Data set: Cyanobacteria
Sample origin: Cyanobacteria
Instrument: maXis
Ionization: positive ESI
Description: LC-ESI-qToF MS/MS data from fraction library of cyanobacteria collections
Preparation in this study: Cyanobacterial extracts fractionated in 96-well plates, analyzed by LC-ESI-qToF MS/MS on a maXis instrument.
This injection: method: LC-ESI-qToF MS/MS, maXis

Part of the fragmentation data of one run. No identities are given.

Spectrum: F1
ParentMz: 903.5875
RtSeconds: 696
m_z: [158.9677,226.9499,243.9439,283.2605,361.8560,362.9232,430.9123,461.2336,494.5588,504.2529,566.8801,634.8709,702.8726,838.8371]
y: [11,100,9,9,9,47,23,9,19,8,20,33,18,14]

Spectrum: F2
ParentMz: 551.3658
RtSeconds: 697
m_z: [81.0073,129.0164,281.9346,284.2595,402.3294,441.2745,453.2342,481.2573,482.2497,503.2523,508.5358,519.8275,549.2952,549.5869]
y: [40,36,36,39,32,33,34,100,65,52,47,34,36,47]

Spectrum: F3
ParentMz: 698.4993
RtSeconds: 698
m_z: [158.9613,226.9506,257.0698,311.2924,362.9223,430.9098,431.9236,494.5655,498.9063,514.9662,566.8874,634.8688,696.6462,698.4933]
y: [43,100,9,13,23,21,10,9,39,9,46,13,25,21]

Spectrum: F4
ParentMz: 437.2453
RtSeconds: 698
m_z: [144.0786,184.8887,228.2225,232.9871,252.8750,277.1786,286.3169,301.2201,368.9511,370.0062,372.1796,390.8462,423.3405,435.2131]
y: [61,66,48,69,100,53,58,52,60,62,56,51,49,57]

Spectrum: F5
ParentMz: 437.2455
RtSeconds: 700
m_z: [184.8891,214.2538,217.1148,243.2987,255.8342,302.0085,320.8599,340.3567,434.2067,434.2987,434.7404,435.2425,435.2877,435.7422]
y: [55,41,49,42,37,39,69,39,45,100,40,50,87,47]

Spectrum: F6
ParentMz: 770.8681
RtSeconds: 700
m_z: [158.9606,226.9505,227.9509,295.8947,362.9242,430.9122,475.2634,498.8995,498.9733,566.8927,568.9161,634.8783,702.8619,767.7576]
y: [13,100,13,8,39,25,8,22,9,26,7,22,11,8]

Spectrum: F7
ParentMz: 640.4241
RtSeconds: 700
m_z: [129.9920,209.0402,226.9495,228.9503,265.9665,283.2616,430.9165,519.2169,569.3097,638.2175,638.2924,638.3406,638.6137,638.6661]
y: [39,35,40,38,61,35,37,48,100,46,54,39,41,41]

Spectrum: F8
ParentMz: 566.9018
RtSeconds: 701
m_z: [158.9629,226.9505,239.1451,362.9255,426.2246,430.9132,431.9155,476.1880,498.2269,521.5869,522.5543,536.5994,565.3391,565.3718]
y: [24,70,9,100,10,29,12,9,9,9,11,11,19,9]

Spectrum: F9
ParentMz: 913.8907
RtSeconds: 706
m_z: [226.9517,265.9689,279.1935,401.9354,430.9127,447.9048,494.5648,495.5673,496.5764,523.6101,644.8997,774.9041,777.8080,845.7831]
y: [7,5,6,8,6,5,100,29,10,5,5,6,5,5]

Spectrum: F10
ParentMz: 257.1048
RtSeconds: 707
m_z: [191.0323,192.8215,195.0745,195.1328,239.1477,255.1182,255.1500]
y: [92,76,88,78,76,73,100]

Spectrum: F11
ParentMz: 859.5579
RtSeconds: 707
m_z: [151.0446,158.9618,226.9521,265.9600,294.9435,362.9296,388.8622,427.2803,430.9020,442.2707,494.5580,495.5699,719.8395,857.4547]
y: [34,94,100,69,31,36,45,30,32,30,74,43,30,39]

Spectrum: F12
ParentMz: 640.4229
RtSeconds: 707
m_z: [108.0837,130.9928,158.9618,226.9538,283.2633,291.1418,371.1593,430.9218,470.9216,637.1859,637.5349,638.2338,638.4241,638.6508]
y: [71,56,55,96,56,56,61,56,93,60,55,91,55,100]
